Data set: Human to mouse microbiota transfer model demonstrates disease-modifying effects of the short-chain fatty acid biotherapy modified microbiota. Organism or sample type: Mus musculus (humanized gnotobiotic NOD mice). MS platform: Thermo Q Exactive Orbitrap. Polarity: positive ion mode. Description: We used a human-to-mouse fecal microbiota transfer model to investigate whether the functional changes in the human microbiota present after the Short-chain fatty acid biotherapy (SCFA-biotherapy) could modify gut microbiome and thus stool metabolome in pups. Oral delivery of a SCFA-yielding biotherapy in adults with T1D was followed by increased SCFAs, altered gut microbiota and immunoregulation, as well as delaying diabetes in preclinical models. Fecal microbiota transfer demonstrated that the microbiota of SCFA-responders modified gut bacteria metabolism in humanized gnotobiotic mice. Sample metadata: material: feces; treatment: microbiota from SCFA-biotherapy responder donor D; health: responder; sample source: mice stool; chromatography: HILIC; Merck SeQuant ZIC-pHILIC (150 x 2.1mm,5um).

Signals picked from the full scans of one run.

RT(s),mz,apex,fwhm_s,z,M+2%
354,337.1397,1.5e6,12,-,-
354,144.1022,1.2e6,24,-,-
354,314.1724,1.1e6,13,-,-
355,239.1394,3.6e6,16,-,-
355,255.1336,2.0e6,57,-,-
355,658.1987,1.8e6,24,-,-
355,289.1646,1.3e6,67,-,-
355,456.3560,1.1e6,20,-,-
356,241.1184,1.6e6,62,-,-
356,362.1234,1.5e6,46,-,-
356,285.1450,1.4e6,28,-,-
356,229.1185,1.4e6,41,-,-
356,318.1668,1.2e6,16,-,-
357,188.1287,3.6e6,24,-,-
357,186.1131,1.5e6,48,-,-
358,225.1235,4.0e6,52,-,-
358,231.1341,2.2e6,28,-,-
358,243.1341,2.1e6,25,-,-
358,336.1445,1.6e6,24,-,-
358,294.1336,1.5e6,28,-,-
358,340.1870,1.4e6,15,-,-
358,304.1389,1.3e6,36,-,-
358,272.1610,1.1e6,25,-,-
358,356.1332,1.1e6,26,-,-
359,271.1297,1.6e6,53,-,-
359,288.1931,1.2e6,29,-,-
360,238.1078,2.2e6,92,-,-
360,308.1128,1.4e6,43,-,-
360,277.1762,1.2e6,16,-,-
360,111.0443,1.2e6,24,-,-
360,312.1576,1.2e6,15,-,-
360,234.1340,1.1e6,42,-,-
360,138.0917,1.1e6,38,-,-
361,174.1129,3.2e6,56,-,-
361,226.1077,3.0e6,37,-,-
361,248.1140,2.2e6,55,-,-
361,244.1185,2.1e6,72,-,-
361,211.1081,1.6e6,36,-,-
361,260.1611,1.5e6,12,-,-
361,141.1137,1.4e6,109,-,-
361,230.1390,1.1e6,39,-,-
362,229.1550,3.2e6,46,-,-
362,172.0973,3.1e6,54,-,-
362,100.0680,1.2e6,26,-,-
362,206.1028,1.2e6,35,-,-
364,238.0714,4.8e6,23,-,-
365,241.0708,2.8e6,25,-,-
365,296.1128,2.5e6,64,-,-
365,260.1133,1.5e6,52,-,-
365,100.0827,1.5e6,5,-,-
365,189.0696,1.2e6,64,-,-
366,174.0766,1.8e6,42,-,-
366,295.1291,1.5e6,32,-,-
366,354.1543,1.3e6,34,-,-
366,350.1234,1.3e6,94,-,-
366,409.1657,1.2e6,35,-,-
367,233.1500,4.7e6,77,-,-
367,382.1490,3.9e6,50,1,-
367,380.1339,3.1e6,29,-,-
367,196.0974,2.3e6,56,-,-
367,224.0922,1.7e6,56,-,-
367,292.1181,1.7e6,40,-,-
367,302.1369,1.4e6,10,-,-
367,278.1022,1.2e6,34,-,-
367,311.1835,1.1e6,17,-,-
367,300.1435,1.1e6,28,-,-
368,258.1341,3.1e6,92,-,-
368,268.1178,2.6e6,45,-,-
368,294.0969,2.1e6,101,-,-
368,206.0846,1.9e6,27,-,-
368,148.0971,1.9e6,15,-,-
368,340.1391,1.7e6,43,-,-
368,277.1185,1.6e6,16,-,-
368,306.1353,1.4e6,13,-,-
368,152.0709,1.4e6,63,-,-
368,166.0867,1.3e6,35,-,-
368,181.0502,1.2e6,56,-,-
368,261.1245,1.1e6,6,-,-
369,242.1026,2.2e6,39,-,-
369,232.1185,2.1e6,36,-,-
369,314.1229,2.1e6,33,-,-
369,198.0767,1.9e6,22,-,-
369,274.1289,1.7e6,38,-,-
369,284.1125,1.6e6,43,-,-
369,252.0871,1.6e6,43,-,-
369,350.1550,1.5e6,16,-,-
369,262.1292,1.3e6,45,-,-
369,220.1184,1.3e6,70,-,-
369,479.2144,1.3e6,9,-,-
369,232.1547,1.3e6,33,-,-
369,149.0747,1.2e6,15,-,-
369,183.0657,1.2e6,39,-,-
369,283.1283,1.2e6,35,-,-
369,301.1195,1.1e6,41,-,-
370,342.1539,4.4e6,35,-,-
370,325.0917,3.9e6,36,1,-
370,255.0859,3.8e6,83,-,-
370,200.0924,3.4e6,66,-,-
370,252.1232,2.5e6,38,-,-
370,310.1287,2.5e6,46,-,-
